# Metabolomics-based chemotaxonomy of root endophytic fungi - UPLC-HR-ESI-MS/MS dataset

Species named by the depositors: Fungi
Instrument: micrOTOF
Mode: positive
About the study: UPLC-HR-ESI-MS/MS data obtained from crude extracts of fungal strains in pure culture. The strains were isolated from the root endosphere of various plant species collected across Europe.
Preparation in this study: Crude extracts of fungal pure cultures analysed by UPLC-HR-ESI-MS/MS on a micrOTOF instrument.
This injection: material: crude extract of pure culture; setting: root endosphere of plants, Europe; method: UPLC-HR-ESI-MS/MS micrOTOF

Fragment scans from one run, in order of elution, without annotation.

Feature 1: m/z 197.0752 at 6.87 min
95.0416   736; 95.0478   999; 95.0539   771; 109.0511   754; 109.0577   981; 109.0644   929; 109.0710   666; 119.0458   911; 119.0527   736; 123.0423   929

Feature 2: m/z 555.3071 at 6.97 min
411.6507   863; 411.6765   772; 411.7538   908; 451.1475   568; 484.0473   522; 497.0442   568; 499.0426   999; 511.1031   534; 527.0771   670; 540.0450   568

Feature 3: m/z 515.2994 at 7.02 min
249.1593   298; 411.6507   999; 411.6765   709; 411.7538   483; 414.0768   258; 441.0737   338; 441.0870   354; 470.0652   250; 470.0790   274; 500.0789   282

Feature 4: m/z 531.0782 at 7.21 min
102.0639   350; 130.0429   460; 271.0531   350; 320.0219   340; 320.0332   440; 411.6507   999; 411.6765   799; 411.7280   360; 411.7538   559; 513.0576   410

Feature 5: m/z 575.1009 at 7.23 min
243.0421   419; 243.0520   808; 243.0619   999; 243.0718   823; 243.0817   478; 283.0291   500; 283.0398   551; 283.0505   492; 411.6507   764; 411.7538   411

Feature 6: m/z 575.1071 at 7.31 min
307.0564   396; 322.0930   379; 411.6507   999; 411.6765   861; 411.7538   482; 437.1477   388; 486.1175   413; 501.1161   379; 513.1008   439; 514.0939   646

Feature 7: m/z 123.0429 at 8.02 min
108.5873   866; 108.5940   999; 108.6006   599

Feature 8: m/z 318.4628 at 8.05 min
95.0725   281; 95.0787   381; 95.0849   334; 95.0911   220; 102.1152   267; 102.1216   820; 102.1280   999; 102.1345   609; 109.0975   220; 109.1042   302

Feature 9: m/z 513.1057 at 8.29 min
411.6507   450; 411.6764   416; 411.7538   300; 468.1119   296; 470.0927   258; 471.0984   425; 485.1097   412; 486.1174   308; 498.0783   270; 513.1007   999

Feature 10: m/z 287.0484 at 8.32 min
99.9766   705; 99.9830   823; 127.9583   940; 129.0670   646; 131.0224   852; 131.9691   881; 135.0142   940; 175.1036   999; 194.0803   676; 209.1554   764

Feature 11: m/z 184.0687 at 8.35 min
95.9663   394; 98.9505   484; 98.9569   666; 98.9632   424; 102.1280   848; 113.9598   726; 116.9761   818; 146.0415   908; 150.0674   999; 155.8798   484

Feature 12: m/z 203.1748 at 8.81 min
115.9548   176; 118.0707   188; 129.0742   376; 131.0806   176; 133.1024   470; 141.0652   294; 146.0798   999; 147.0717   306; 159.0111   259; 159.0832   341

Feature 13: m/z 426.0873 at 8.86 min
95.0849   483; 173.0674   475; 173.0757   483; 173.0841   641; 173.0924   616; 187.1015   516; 187.1102   483; 411.6506   699; 411.6764   999; 411.7537   799

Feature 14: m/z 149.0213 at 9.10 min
125.0937   999

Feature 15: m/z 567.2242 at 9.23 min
361.0457   696; 361.0577   855; 361.0698   636; 361.0818   431; 362.0721   363; 362.0842   439; 362.0963   363; 411.6506   999; 411.6764   999; 411.7537   605

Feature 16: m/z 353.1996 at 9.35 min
95.0849   348; 95.0911   348; 107.0377   375; 107.0443   865; 107.0508   999; 107.0574   518; 109.0975   428; 165.0905   419; 165.0987   401; 175.0783   348

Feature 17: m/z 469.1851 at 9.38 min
133.1757   385; 147.1102   583; 147.1179   687; 147.1256   354; 153.1326   385; 351.2419   416; 351.2538   458; 411.6506   999; 411.6764   958; 411.7537   916

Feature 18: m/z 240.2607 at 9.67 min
95.0292   171; 95.0353   198; 102.1216   999; 103.1317   261; 118.0707   297; 142.1384   261

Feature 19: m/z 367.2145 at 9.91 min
109.0975   999; 133.1244   973; 158.0835   640; 182.0455   640; 187.1362   845; 194.0980   512; 197.0021   640; 201.9713   717; 221.1149   563; 235.9949   768

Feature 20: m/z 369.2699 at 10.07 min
95.0849   588; 107.0771   539; 121.0986   500; 135.1175   500; 137.1255   735; 145.0990   999; 147.1102   774; 239.1665   852; 295.2203   490; 324.2621   656

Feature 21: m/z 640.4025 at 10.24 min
196.1206   725; 196.1295   999; 196.1383   781; 196.1472   528; 314.1749   577; 314.1862   795; 314.1974   746; 411.6505   563; 411.6763   703; 411.7536   478

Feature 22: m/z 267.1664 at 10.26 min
102.1216   999; 126.9759   489; 135.0659   298; 137.9895   595; 158.0036   659; 196.9040   425; 202.9835   255; 245.2052   276

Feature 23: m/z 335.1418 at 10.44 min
138.9910   999; 138.9985   921; 166.9973   830; 167.0055   818; 174.9523   700; 174.9775   714; 174.9859   830; 188.9913   739; 189.0000   623; 198.9949   856

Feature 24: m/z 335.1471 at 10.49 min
97.0894   583; 97.0957   999; 97.1019   965; 97.1082   622; 97.1144   250; 98.0995   470; 98.1058   436; 111.1100   431; 111.1167   480; 111.1234   260

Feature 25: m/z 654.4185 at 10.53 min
186.1471   295; 196.1294   999; 200.1612   355; 210.1485   490; 214.1353   699; 228.1488   470; 411.6505   480; 411.6763   599; 411.7536   500; 649.8341   320

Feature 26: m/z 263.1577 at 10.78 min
95.0725   760; 95.0787   673; 96.0409   543; 96.0472   717; 123.0352   630; 123.0423   999; 123.0493   760; 126.1186   695; 152.9833   630; 155.0878   543

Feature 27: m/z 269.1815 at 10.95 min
106.0347   833; 125.0937   285; 131.0805   642; 133.9683   428; 166.9727   999; 168.0001   404; 173.1258   428; 196.1205   690; 213.0771   404; 222.1359   523

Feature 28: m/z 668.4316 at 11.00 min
196.1294   648; 210.1393   832; 214.0051   330; 214.1352   481; 227.0278   302; 228.1488   999; 411.6505   778; 411.6763   670; 411.7536   367; 649.9636   302

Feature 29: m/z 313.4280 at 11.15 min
98.1058   345; 98.1121   316; 99.0769   250; 102.1280   999; 105.0626   228; 109.1041   654; 171.0347   228; 171.0513   345; 175.1035   235; 189.0524   786

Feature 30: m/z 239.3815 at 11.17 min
95.0725   273; 95.0787   777; 95.0849   999; 95.0911   623; 95.0972   222; 112.9383   213; 138.0567   222; 138.0641   273; 169.1462   213; 169.7994   256

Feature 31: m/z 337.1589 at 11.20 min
102.1280   293; 109.1174   353; 155.9749   363; 156.9837   757; 157.9956   323; 158.9790   999; 173.0255   363; 174.9439   555; 181.0101   313; 198.9859   333

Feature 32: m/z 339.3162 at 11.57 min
95.0787   784; 95.0849   999; 97.0956   684; 97.1019   676; 107.0771   822; 107.0837   907; 109.0975   707; 109.1041   645; 149.1197   622; 149.1275   699

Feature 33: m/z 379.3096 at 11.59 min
102.1216   515; 111.0430   500; 126.0972   999; 132.1004   624; 159.9735   453; 161.9799   562; 165.0823   546; 183.1181   593; 199.0038   453; 219.0045   500

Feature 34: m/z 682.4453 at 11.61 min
210.1393   510; 210.1485   520; 237.0693   395; 411.6505   999; 411.6762   874; 411.7278   416; 411.7536   500; 649.8340   458; 649.8664   624; 649.9635   416

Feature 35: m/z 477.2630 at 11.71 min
183.0064   515; 183.0150   648; 195.0370   695; 195.0458   562; 395.1959   601; 395.2085   898; 395.2212   687; 411.6505   999; 411.6762   812; 413.2369   539

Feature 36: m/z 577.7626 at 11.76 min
95.0725   483; 95.0787   999; 95.0849   954; 95.0910   464; 109.1041   400; 149.1275   387; 149.1352   400; 411.6505   696; 411.6762   799; 411.7536   464

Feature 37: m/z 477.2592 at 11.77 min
169.0141   462; 169.0223   546; 171.0181   324; 227.0278   416; 259.1620   333; 399.2210   314; 411.6505   999; 411.6762   999; 411.7536   740; 474.4953   324

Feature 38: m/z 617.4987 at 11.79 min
95.0849   379; 109.0908   481; 252.0042   453; 314.2762   453; 324.0676   352; 339.2762   740; 340.2713   416; 411.6505   740; 411.6762   814; 411.7536   999

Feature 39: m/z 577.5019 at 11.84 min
95.0787   752; 95.0849   999; 95.0910   873; 95.0972   562; 109.0975   766; 121.0986   694; 135.1175   684; 239.2254   558; 411.6505   524; 411.6762   485

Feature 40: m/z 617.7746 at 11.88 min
97.0956   283; 265.2500   324; 313.2524   270; 337.2438   301; 339.2762   999; 340.2830   441; 411.6505   414; 411.6762   432; 613.3987   540; 614.4216   432

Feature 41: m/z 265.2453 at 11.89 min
95.0787   731; 96.0845   634; 97.0894   658; 97.0956   999; 97.1019   634; 98.9821   707; 98.9884   901; 104.0366   779; 125.0652   755; 168.0824   853

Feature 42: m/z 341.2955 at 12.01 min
95.0787   749; 95.0849   986; 95.0910   657; 97.0956   802; 97.1019   644; 174.9438   579; 174.9523   723; 176.9319   657; 176.9404   999; 176.9488   868

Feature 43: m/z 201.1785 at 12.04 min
102.1280   999; 109.0577   489; 125.1079   255; 126.9688   489; 130.0573   893; 131.0878   404; 143.9613   850; 155.8956   255

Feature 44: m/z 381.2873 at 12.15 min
97.0956   689; 97.1019   844; 100.1163   534; 110.1014   861; 110.1081   999; 110.1147   551; 155.0008   603; 157.1030   517; 158.0914   620; 158.0994   792

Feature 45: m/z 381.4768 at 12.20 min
97.0769   340; 97.0831   360; 102.1280   340; 105.0626   999; 123.0775   380; 156.9996   639; 158.0116   420; 203.0739   380; 229.2245   619; 230.0810   320

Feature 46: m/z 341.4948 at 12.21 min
95.0725   330; 95.0787   910; 95.0849   999; 95.0910   562; 111.1033   294; 111.1100   571; 111.1167   490; 174.9355   339; 174.9438   571; 174.9523   437

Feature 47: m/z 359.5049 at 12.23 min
95.0787   824; 95.0849   999; 95.0910   737; 95.0972   458; 97.0894   388; 97.0956   602; 97.1019   506; 109.1041   510; 109.1107   384; 123.1127   384

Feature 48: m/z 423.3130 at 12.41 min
158.9790   719; 160.9792   999; 185.1260   683; 195.1168   747; 221.1337   611; 243.0321   841; 249.1591   554; 267.1669   985; 411.6505   747; 411.6762   604

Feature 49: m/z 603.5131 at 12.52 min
95.0787   798; 95.0848   884; 95.0910   465; 109.0842   448; 109.0908   787; 109.0975   999; 109.1041   850; 121.0986   626; 121.1056   517; 603.5137   505

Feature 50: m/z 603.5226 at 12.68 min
95.0725   528; 95.0787   963; 95.0848   999; 95.0910   589; 97.0956   522; 97.1019   481; 109.0975   625; 121.0986   856; 135.1175   548; 265.2292   589

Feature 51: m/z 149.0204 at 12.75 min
125.0936   999

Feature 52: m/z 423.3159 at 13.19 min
95.0848   562; 173.0923   580; 259.1518   678; 259.1620   740; 266.1402   606; 266.1506   616; 267.1565   571; 411.6504   963; 411.6762   999; 411.7535   606

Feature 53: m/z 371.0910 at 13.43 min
102.1280   273; 149.0421   640; 266.0159   248; 266.9904   999; 267.9876   666; 269.9144   248; 281.0451   649; 283.0289   359; 285.0090   461; 301.0540   213

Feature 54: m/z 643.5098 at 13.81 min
113.1273   257; 117.0928   236; 139.1108   201; 159.1392   208; 339.3112   208; 340.2829   340; 411.6504   583; 411.6761   999; 411.7535   305; 643.5191   846

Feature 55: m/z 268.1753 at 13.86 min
100.0718   586; 100.0782   827; 100.0845   448; 102.1280   930; 119.0873   999; 141.0652   758; 169.0966   861; 172.9670   482; 197.0911   586

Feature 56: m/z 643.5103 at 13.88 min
95.0786   396; 95.0848   431; 339.2645   276; 339.2762   474; 339.2878   379; 411.6504   999; 411.6761   655; 411.7535   655; 643.5030   913; 643.5191   870

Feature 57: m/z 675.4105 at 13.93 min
120.0873   268; 317.2102   296; 323.2335   231; 335.2291   250; 339.2878   333; 411.6504   999; 411.6761   962; 411.7535   555; 649.8662   814; 649.9634   407

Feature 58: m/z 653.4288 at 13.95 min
109.0908   310; 119.0803   929; 203.1282   320; 242.2406   290; 313.2861   350; 411.6504   520; 411.6761   999; 411.7535   440; 649.8339   559; 649.9310   360
